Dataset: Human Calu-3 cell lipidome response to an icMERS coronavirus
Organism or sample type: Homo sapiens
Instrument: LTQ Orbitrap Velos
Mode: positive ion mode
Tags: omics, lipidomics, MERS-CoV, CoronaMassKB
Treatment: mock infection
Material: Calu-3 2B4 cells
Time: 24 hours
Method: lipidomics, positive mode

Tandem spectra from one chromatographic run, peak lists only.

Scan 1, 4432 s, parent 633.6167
151.0782 <8>
163.0754 <8>
169.0873 <8>
239.0713 <8>
247.2299 <14>
265.2429 <9>
289.2743 <8>
293.3130 <10>
297.2299 <8>
303.2820 <10>
319.3448 <11>
321.3558 <14>
337.3580 <8>
349.4048 <8>
351.2074 <12>
359.3290 <55>
373.4172 <13>
377.4314 <100>
391.3794 <26>
405.4639 <12>
573.5055 <8>
615.5487 <52>

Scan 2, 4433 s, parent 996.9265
611.7421 <12>
629.7898 <4>
647.8142 <31>
649.8303 <20>
650.8266 <26>
651.8195 <26>
653.8978 <5>
669.8987 <6>
675.7186 <6>
695.8250 <5>
723.7943 <13>
724.7536 <4>
852.7587 <4>
911.8713 <13>
937.1143 <8>
937.8085 <5>
939.0734 <6>
952.1581 <5>
962.1741 <4>
978.4078 <9>
979.1740 <53>
980.0636 <100>

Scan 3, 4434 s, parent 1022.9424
611.6954 <4>
637.7501 <4>
639.7574 <12>
647.8517 <5>
653.7125 <3>
655.7116 <4>
673.6771 <6>
675.6976 <73>
676.8503 <8>
677.7355 <10>
693.7498 <3>
695.7539 <5>
721.7133 <8>
723.7645 <10>
735.8810 <5>
749.8791 <5>
938.0052 <5>
963.3049 <4>
965.0508 <4>
1005.1836 <20>
1006.0159 <100>
1006.6984 <5>

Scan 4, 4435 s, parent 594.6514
356.4146 <100>

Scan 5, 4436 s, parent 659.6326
193.1783 <7>
223.1437 <8>
235.2824 <8>
251.2394 <6>
265.3218 <23>
275.2802 <10>
321.3785 <38>
323.3407 <9>
329.1945 <9>
351.0091 <10>
377.4489 <36>
391.4525 <19>
403.4665 <8>
405.4251 <6>
585.6737 <12>
589.7509 <11>
601.5250 <15>
623.7202 <7>
624.5261 <10>
641.6520 <100>
642.6923 <32>
650.9750 <11>

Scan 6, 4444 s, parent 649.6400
134.9676 <5>
137.0753 <5>
165.1359 <5>
169.1460 <8>
179.0941 <5>
183.0329 <5>
247.1975 <9>
248.2285 <5>
289.3077 <5>
297.3271 <8>
308.3266 <5>
309.3303 <7>
364.4460 <7>
373.3643 <25>
374.4423 <52>
375.3417 <30>
391.4187 <30>
392.4163 <100>
393.3902 <76>
593.4150 <7>
631.6225 <15>
632.7039 <8>

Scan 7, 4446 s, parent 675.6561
149.0495 <10>
165.1741 <6>
179.1382 <7>
193.1012 <6>
205.1387 <6>
233.1989 <6>
247.2129 <7>
265.2396 <6>
275.3145 <7>
290.2477 <6>
307.2777 <19>
323.3279 <17>
324.3875 <10>
335.2010 <6>
373.3733 <53>
374.3863 <60>
375.4384 <22>
391.3922 <96>
392.4284 <100>
393.3912 <32>
656.8828 <6>
657.7222 <36>

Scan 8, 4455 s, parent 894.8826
102.9801 <36>
109.1007 <51>
121.8338 <39>
125.8593 <32>
184.0725 <100>
194.9110 <38>
238.2867 <32>
257.9165 <37>
284.9889 <35>
300.3362 <33>
419.9622 <37>
436.4994 <32>
574.0466 <38>
724.6423 <39>
761.5496 <33>
843.3555 <33>

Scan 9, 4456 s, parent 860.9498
124.9994 <3>
184.0732 <100>
185.0769 <20>
186.0772 <8>
860.9557 <21>

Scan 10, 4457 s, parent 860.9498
184.0377 <8>
185.1166 <3>
197.1464 <3>
211.0930 <2>
253.1024 <2>
309.3300 <2>
563.6567 <2>
589.8049 <2>
591.7006 <3>
604.6414 <2>
801.1763 <3>
842.3228 <5>
843.2253 <30>
844.0770 <100>

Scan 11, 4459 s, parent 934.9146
95.0856 <17>
102.9803 <16>
162.0778 <16>
184.0731 <100>
201.1274 <94>
202.1309 <28>
266.0891 <16>
457.8748 <16>
566.5344 <18>
636.6096 <30>
662.6086 <31>
683.5505 <17>
790.7458 <21>
795.4198 <16>

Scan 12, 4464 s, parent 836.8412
311.2644 <9>
339.2722 <35>
353.4270 <13>
367.4128 <41>
381.4601 <8>
395.3871 <17>
423.3964 <27>
451.4701 <36>
479.5825 <60>
507.5632 <100>
521.5467 <26>
535.5784 <47>
537.7119 <17>
549.6621 <17>
563.6411 <29>
565.5826 <16>
577.5983 <12>
591.8787 <6>
777.7107 <15>
778.7341 <14>
818.8167 <9>
819.7576 <7>

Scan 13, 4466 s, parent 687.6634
149.0866 <10>
207.2231 <12>
247.2592 <11>
261.2897 <13>
293.2626 <11>
350.4341 <10>
356.2108 <10>
377.4451 <30>
379.4167 <16>
405.4675 <100>
431.2119 <25>
432.3482 <13>
524.6912 <11>
613.7369 <14>
627.5734 <15>
628.7228 <11>
631.8969 <12>
641.8576 <12>
651.7999 <9>
669.7873 <87>
670.8090 <32>
671.6188 <14>

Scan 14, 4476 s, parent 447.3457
85.0303 <22>
99.0579 <20>
141.0295 <76>
148.9206 <8>
289.0395 <100>
307.1610 <34>
429.3874 <2>

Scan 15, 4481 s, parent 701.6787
191.1808 <8>
193.1171 <9>
219.2224 <12>
233.2284 <7>
247.2428 <9>
261.2935 <10>
275.2938 <10>
289.3192 <12>
293.3173 <9>
307.3349 <11>
317.3232 <7>
323.3579 <7>
345.4232 <12>
351.3689 <8>
364.2849 <11>
391.4224 <68>
401.4601 <52>
419.4409 <100>
641.5516 <15>
682.9399 <7>
683.7768 <54>
684.7866 <25>

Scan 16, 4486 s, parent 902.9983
183.2184 <3>
197.1543 <3>
576.8605 <2>
577.6393 <3>
590.7483 <19>
591.8198 <9>
603.6184 <46>
604.8054 <3>
629.6311 <2>
646.8475 <16>
647.8322 <6>
666.0795 <3>
666.9120 <12>
843.7801 <8>
883.3251 <3>
884.4358 <13>
885.1603 <46>
886.0203 <100>
886.9236 <2>

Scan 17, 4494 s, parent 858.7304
183.9690 <100>
185.0367 <8>
594.6851 <2>
717.7646 <4>
799.0198 <4>
799.9454 <4>
800.7307 <3>
816.9671 <2>
823.5411 <2>
840.6363 <20>
841.6338 <5>

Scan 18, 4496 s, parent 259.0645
121.1047 <13>
129.0535 <11>
135.0885 <32>
137.0450 <11>
143.1037 <11>
147.0198 <24>
149.0176 <16>
161.1899 <13>
173.0173 <35>
175.1495 <37>
177.1582 <12>
187.2012 <17>
197.1511 <9>
199.1050 <54>
203.2000 <15>
213.1776 <23>
216.2208 <13>
217.0332 <32>
229.0425 <23>
231.0464 <10>
241.2524 <41>
242.2353 <100>

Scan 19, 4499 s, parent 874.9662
92.0663 <1>
147.0409 <2>
175.2065 <2>
184.0733 <30>
185.0764 <3>
191.9388 <2>
220.8646 <2>
235.2095 <1>
323.1537 <2>
328.8865 <2>
393.1486 <2>
409.3347 <1>
520.4556 <2>
575.5054 <3>
821.7628 <2>
836.3938 <2>
874.9680 <100>

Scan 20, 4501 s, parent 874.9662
184.0954 <19>
562.8173 <11>
573.7413 <8>
575.5825 <64>
577.6035 <21>
589.7112 <6>
590.8527 <12>
601.6446 <23>
603.7097 <16>
617.5975 <6>
618.9066 <16>
643.6077 <7>
689.6637 <20>
789.7765 <7>
814.8439 <8>
815.6964 <14>
816.7369 <11>
838.8553 <8>
839.9919 <13>
856.8927 <94>
857.8771 <100>
865.9993 <11>

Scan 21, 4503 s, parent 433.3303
85.0768 <39>
125.0654 <3>
127.0512 <62>
141.0530 <85>
149.0301 <22>
249.3070 <3>
275.1940 <88>
289.2307 <100>
289.9219 <3>
293.1903 <30>
303.3667 <3>
319.1564 <8>
320.9915 <26>
323.0086 <14>
356.2630 <3>
373.4064 <10>
375.3677 <16>
382.2802 <5>
391.3934 <4>
397.3957 <6>
415.4975 <63>
416.4356 <21>

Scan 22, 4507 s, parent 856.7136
184.0176 <100>
531.6035 <2>
574.6121 <3>
592.6306 <4>
599.8035 <2>
600.7542 <4>
673.8645 <3>
797.4767 <9>
798.5851 <2>
820.8863 <2>
838.3994 <11>
839.2074 <22>

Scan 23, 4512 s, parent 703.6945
154.8485 <7>
184.0567 <85>
197.2068 <8>
225.1096 <12>
247.2823 <6>
267.3167 <8>
293.2814 <7>
307.3799 <13>
335.4127 <9>
339.3382 <33>
340.3324 <36>
351.3402 <10>
364.3625 <75>
365.2996 <95>
391.4828 <41>
393.4104 <16>
419.4516 <35>
532.0650 <8>
569.4211 <7>
611.5416 <8>
685.5861 <100>
686.6254 <26>

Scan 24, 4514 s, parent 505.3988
151.1469 <4>
227.2421 <3>
260.1391 <4>
309.1729 <4>
332.3254 <5>
356.4023 <5>
386.0272 <4>
429.4690 <4>
444.7924 <9>
445.5184 <5>
460.0135 <6>
461.4346 <4>
469.4678 <6>
470.4461 <4>
471.4084 <4>
478.2205 <5>
486.5263 <3>
487.4555 <100>
488.4741 <12>
489.3630 <3>
496.2898 <8>
497.0491 <55>

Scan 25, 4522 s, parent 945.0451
197.1987 <4>
211.2124 <2>
225.1903 <3>
545.4886 <2>
617.7172 <2>
645.6530 <3>
661.7963 <3>
663.8061 <3>
669.7379 <3>
688.8380 <3>
742.6798 <2>
782.4468 <8>
783.7705 <2>
801.7797 <2>
879.8419 <5>
884.8524 <7>
907.3520 <3>
908.8361 <3>
910.1461 <3>
926.3118 <11>
927.1771 <30>
928.0519 <100>

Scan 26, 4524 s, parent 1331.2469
305.0257 <9>
381.3866 <18>
529.5406 <10>
665.9185 <9>
666.8376 <17>
720.6815 <12>
750.6561 <10>
793.7808 <11>
829.6603 <10>
930.0244 <13>
1013.9779 <9>
1034.0903 <12>
1089.9902 <16>
1232.2020 <13>
1269.0640 <14>
1271.2963 <13>
1282.3525 <17>
1285.2179 <10>
1298.5327 <11>
1303.6736 <20>
1312.6613 <22>
1314.0944 <100>

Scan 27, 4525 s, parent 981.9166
577.4539 <17>
613.6292 <13>
649.8337 <19>
669.9080 <13>
671.6098 <32>
675.7886 <25>
677.7981 <50>
697.7676 <72>
698.8809 <13>
699.8243 <38>
703.9816 <22>
725.7137 <50>
924.1639 <19>
938.0981 <15>
948.0492 <12>
963.9602 <100>
965.1487 <16>
972.5803 <15>

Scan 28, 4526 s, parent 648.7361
648.3217 <1>
648.3726 <1>
648.4232 <1>
648.4708 <1>
648.5231 <1>
648.5673 <1>
648.7381 <100>
648.9691 <1>

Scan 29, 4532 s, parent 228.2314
74.0305 <6>
103.0886 <4>
114.0262 <15>
125.8648 <5>
127.0809 <3>
128.0562 <71>
129.0970 <11>
137.9861 <8>
152.1359 <5>
158.1869 <8>
168.1613 <21>
169.0945 <17>
170.2095 <27>
183.0549 <8>
184.1158 <5>
186.1111 <28>
187.0902 <4>
187.9616 <4>
195.0909 <8>
210.2549 <100>
211.1887 <51>
212.0252 <10>

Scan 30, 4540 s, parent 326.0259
123.0275 <19>
136.0033 <5>
139.1292 <11>
142.0557 <5>
174.1517 <7>
195.0841 <6>
196.1207 <9>
197.1508 <10>
208.1429 <5>
216.2411 <6>
238.2777 <5>
263.7861 <6>
265.9308 <40>
267.0846 <20>
268.2738 <8>
284.2682 <14>
291.0667 <19>
292.3348 <7>
294.1440 <7>
307.3590 <18>
308.2583 <100>
309.3165 <28>

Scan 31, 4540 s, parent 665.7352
338.3770 <4>
352.3935 <73>
353.3969 <23>
356.3884 <9>
357.3923 <2>
646.7224 <23>
647.7253 <16>
665.7352 <100>

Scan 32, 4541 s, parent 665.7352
352.4366 <32>
354.4223 <3>
551.4518 <2>
552.4705 <10>
553.4792 <15>
607.7717 <4>
608.5646 <23>
609.4704 <100>
610.4526 <4>
646.8146 <72>
647.8012 <100>
648.8491 <40>

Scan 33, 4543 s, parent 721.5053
184.0759 <100>
185.1163 <8>
272.3148 <22>
300.3177 <56>
301.3454 <11>
310.3449 <22>
314.3234 <8>
340.3396 <47>
356.3590 <31>
423.4371 <9>
478.4509 <9>
483.4523 <9>
509.5713 <13>
580.7870 <18>
661.0008 <11>
661.6251 <9>
675.6550 <8>
679.6180 <9>
685.6230 <10>
702.7062 <23>
703.6479 <37>
704.8120 <14>

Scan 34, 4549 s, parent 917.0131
370.3455 <11>
372.1418 <9>
591.1070 <9>
591.7485 <9>
617.6943 <15>
630.8335 <9>
648.0161 <8>
675.7604 <8>
740.1144 <10>
770.7475 <11>
772.1207 <8>
803.7861 <9>
806.1135 <10>
828.8952 <8>
857.8620 <11>
858.9982 <9>
869.3410 <15>
880.9764 <10>
882.0200 <24>
885.2563 <9>
898.9924 <62>
900.0753 <100>

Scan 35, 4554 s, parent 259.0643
83.0351 <5>
112.9715 <6>
119.0298 <7>
133.1107 <20>
135.0165 <8>
147.1231 <9>
157.1774 <8>
159.0757 <12>
161.1983 <7>
173.0096 <5>
174.1096 <5>
185.0320 <27>
189.0447 <6>
199.1556 <39>
201.1318 <10>
202.1310 <5>
203.1550 <11>
213.1727 <27>
217.1725 <65>
223.1277 <20>
241.2190 <100>
243.1970 <29>

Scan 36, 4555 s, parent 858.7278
183.9660 <100>
594.5020 <4>
675.9395 <3>
799.5638 <4>
800.8082 <3>
840.8948 <17>
841.8044 <4>

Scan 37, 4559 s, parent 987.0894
576.6015 <8>
592.8958 <8>
603.6125 <8>
605.6041 <9>
626.6830 <7>
687.7390 <23>
726.5500 <10>
732.6422 <8>
808.5770 <8>
814.7238 <11>
840.7937 <10>
867.8869 <8>
899.3016 <8>
901.9453 <18>
927.1293 <21>
928.5746 <10>
937.2025 <10>
950.1752 <9>
968.5651 <17>
969.3485 <42>
970.1339 <26>
987.0939 <100>

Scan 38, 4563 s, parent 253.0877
111.0560 <2>
113.0457 <7>
115.1528 <6>
123.1068 <3>
133.0324 <2>
137.0961 <2>
138.1312 <7>
139.0437 <3>
150.9958 <14>
168.9399 <8>
175.0801 <9>
177.0455 <4>
178.2232 <3>
179.1615 <3>
193.0645 <86>
194.0722 <3>
195.0726 <27>
207.1023 <9>
211.0076 <100>
217.1331 <14>
235.1306 <86>
236.1258 <4>

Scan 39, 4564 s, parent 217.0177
129.0976 <20>
147.1875 <9>
154.9682 <21>
157.0353 <100>
158.8176 <12>
161.1448 <4>
173.0531 <45>
175.2210 <2>
199.1024 <35>

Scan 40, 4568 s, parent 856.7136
183.9755 <100>
504.5267 <6>
572.0179 <3>
573.6423 <4>
588.5706 <3>
592.6164 <2>
599.6835 <5>
701.5402 <3>
771.6964 <4>
796.6199 <6>
797.7098 <12>
798.8840 <5>
813.6197 <2>
838.2077 <7>
838.8588 <12>

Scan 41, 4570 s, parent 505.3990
211.1972 <4>
239.1886 <4>
293.2765 <7>
295.2247 <12>
321.3306 <4>
365.3837 <5>
401.3879 <7>
411.3967 <4>
427.4296 <5>
432.7686 <5>
433.6514 <4>
440.7578 <4>
445.5019 <16>
446.7559 <3>
461.5320 <8>
469.3874 <7>
473.7581 <4>
487.5414 <100>
488.4691 <34>
489.4743 <4>
496.8015 <34>
497.4995 <6>

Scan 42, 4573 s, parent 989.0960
401.3088 <23>
577.5864 <37>
603.4753 <76>
605.6619 <77>
677.6796 <19>
687.7484 <24>
688.7739 <26>
689.7803 <91>
715.9504 <47>
717.9335 <23>
744.7000 <22>
766.8201 <31>
846.6804 <22>
865.0415 <21>
903.8619 <29>
904.6295 <29>
926.1052 <32>
935.8270 <26>
952.6647 <27>
953.9200 <45>
971.4928 <100>
972.2189 <60>

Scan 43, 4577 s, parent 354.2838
103.0137 <100>
175.0023 <56>
294.1938 <6>
296.3044 <3>
318.2851 <3>
336.2561 <23>
337.2903 <39>

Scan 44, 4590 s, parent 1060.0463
540.6832 <25>
760.9515 <42>
808.6898 <26>
821.6548 <38>
824.0186 <34>
825.8992 <35>
837.6274 <22>
881.0359 <46>
881.8962 <27>
887.5282 <45>
906.1300 <26>
913.3846 <23>
916.3803 <35>
947.9980 <63>
974.6492 <27>
999.8647 <26>
1001.6430 <42>
1023.6353 <31>
1024.6677 <60>
1029.9008 <45>
1042.0452 <63>
1043.1473 <100>

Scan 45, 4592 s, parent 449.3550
99.0456 <13>
100.0681 <10>
141.1302 <37>
142.0461 <29>
143.1266 <11>
149.0386 <7>
150.0212 <6>
289.1507 <18>
290.1199 <46>
291.2002 <35>
307.2628 <6>
308.2422 <14>
309.1851 <19>
361.3686 <6>
371.0554 <8>
373.3632 <5>
389.2671 <11>
391.3680 <6>
403.3171 <8>
413.3985 <9>
431.4133 <100>
432.4947 <12>

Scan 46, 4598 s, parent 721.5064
94.9158 <2>
151.8916 <2>
184.0732 <100>
185.0770 <11>
228.8853 <2>
268.7967 <2>
454.2239 <2>
459.9690 <2>
489.1614 <2>
529.7114 <2>
549.5070 <2>
606.4604 <2>
713.1860 <2>

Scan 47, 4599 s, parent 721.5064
183.9344 <50>
356.4152 <20>
367.8538 <9>
423.3077 <12>
492.5109 <10>
501.7618 <8>
520.7297 <13>
542.5330 <13>
549.5030 <10>
576.0194 <10>
580.7417 <22>
624.6375 <9>
633.0406 <18>
659.7104 <9>
660.9655 <20>
661.6301 <42>
662.5703 <8>
663.6260 <13>
679.5616 <14>
702.7663 <35>
703.7623 <100>
704.7218 <43>

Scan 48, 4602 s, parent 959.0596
335.2021 <14>
480.3792 <17>
574.5669 <16>
576.5847 <43>
577.7087 <31>
631.5776 <19>
659.7047 <36>
741.5393 <14>
771.9794 <19>
780.9792 <17>
795.7489 <19>
797.8253 <34>
812.6307 <22>
827.8518 <21>
840.2239 <19>
874.4893 <36>
899.7722 <28>
900.9827 <21>
923.6388 <22>
941.0020 <77>
942.0394 <100>
949.5894 <15>

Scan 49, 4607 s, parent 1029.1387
388.1824 <12>
391.4294 <14>
459.2711 <9>
463.4427 <8>
509.3370 <9>
617.0102 <19>
746.0538 <12>
757.9631 <16>
807.8202 <11>
820.7714 <13>
828.6763 <11>
878.7631 <10>
885.0179 <11>
927.7297 <10>
942.0166 <10>
947.1084 <14>
957.0129 <17>
971.2839 <11>
994.1239 <44>
996.1002 <12>
1011.1916 <100>
1012.1200 <57>

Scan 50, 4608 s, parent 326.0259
123.9950 <5>
136.1245 <6>
140.0294 <5>
168.1298 <5>
183.0949 <23>
184.0971 <9>
220.0311 <5>
221.0555 <7>
247.2836 <5>
252.1854 <10>
254.2250 <6>
262.1527 <10>
265.9668 <40>
267.0486 <33>
268.1749 <24>
280.2389 <5>
281.1674 <5>
290.2496 <13>
291.2336 <5>
298.1801 <7>
308.3102 <100>
309.2989 <28>

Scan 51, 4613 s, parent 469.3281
195.0051 <5>
213.0978 <11>
269.2430 <5>
323.1162 <5>
329.2062 <79>
330.2865 <7>
337.2695 <9>
340.8172 <5>
381.3058 <4>
387.4482 <5>
395.3072 <8>
408.4847 <12>
409.2737 <14>
409.9760 <9>
411.3810 <13>
412.4630 <6>
413.4043 <5>
433.4413 <4>
441.4640 <6>
451.2664 <100>
452.4169 <38>
460.3238 <9>

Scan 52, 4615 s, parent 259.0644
86.0997 <7>
93.9931 <15>
100.0127 <9>
135.0982 <13>
150.9964 <7>
158.0297 <3>
159.0618 <6>
161.0586 <3>
185.0280 <13>
187.2089 <6>
189.0934 <12>
198.1418 <5>
199.1278 <16>
214.1673 <16>
215.0573 <2>
216.9946 <40>
223.1693 <11>
231.8690 <3>
241.0897 <100>
242.2040 <7>

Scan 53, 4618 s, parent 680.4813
280.2477 <8>
348.2646 <9>
351.2531 <7>
358.3194 <10>
441.4333 <12>
522.6246 <11>
552.4255 <8>
583.6010 <8>
602.4595 <9>
604.6174 <8>
620.5797 <24>
622.3464 <10>
623.4744 <23>
624.5592 <59>
626.5637 <10>
636.6803 <14>
645.7986 <22>
650.6555 <8>
662.0534 <28>
662.7497 <100>
663.5168 <59>
671.1909 <8>

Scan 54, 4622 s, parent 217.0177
110.9604 <13>
114.9146 <6>
129.1335 <3>
131.0850 <5>
155.0239 <26>
157.1123 <100>
173.1636 <28>
175.1376 <11>
180.9954 <3>
199.2030 <85>

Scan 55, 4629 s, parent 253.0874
59.0233 <5>
81.1000 <2>
111.1288 <3>
122.9831 <7>
137.1053 <3>
139.1012 <4>
151.0187 <9>
156.0473 <2>
165.0820 <3>
169.0238 <13>
170.0764 <4>
175.0421 <4>
179.0808 <5>
192.9763 <61>
195.0487 <21>
196.1725 <11>
196.9451 <7>
211.0216 <95>
217.1401 <3>
225.0951 <3>
235.2039 <100>
236.2145 <14>

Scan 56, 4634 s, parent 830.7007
183.9879 <100>
549.4358 <2>
550.7722 <2>
566.6104 <3>
573.7306 <3>
574.7402 <3>
668.8618 <4>
689.7390 <20>
702.0219 <2>
771.4346 <8>
787.7492 <4>
812.8973 <17>

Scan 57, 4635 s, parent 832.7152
183.9780 <100>
185.0379 <8>
284.3511 <5>
355.1069 <4>
576.4969 <2>
673.5602 <3>
691.6593 <9>
759.6078 <2>
772.7339 <7>
773.6641 <4>
814.9091 <13>
815.7737 <12>

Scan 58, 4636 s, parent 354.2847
103.1350 <100>
175.1021 <57>
267.1629 <2>
294.2213 <6>
308.2397 <2>
336.2827 <14>
337.2599 <27>

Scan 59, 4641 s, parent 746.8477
184.0734 <12>
746.8466 <100>

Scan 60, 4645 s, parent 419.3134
85.1155 <8>
113.1464 <6>
127.0694 <57>
140.9005 <12>
149.0621 <16>
261.0911 <4>
265.3067 <5>
275.1202 <100>
289.1837 <13>
293.1976 <16>
345.3480 <4>
359.2426 <18>
361.2263 <7>
363.2897 <9>
364.3510 <4>
365.4232 <4>
373.4537 <8>
375.3221 <4>
383.3769 <11>
401.4637 <45>
402.4042 <18>
410.2611 <4>
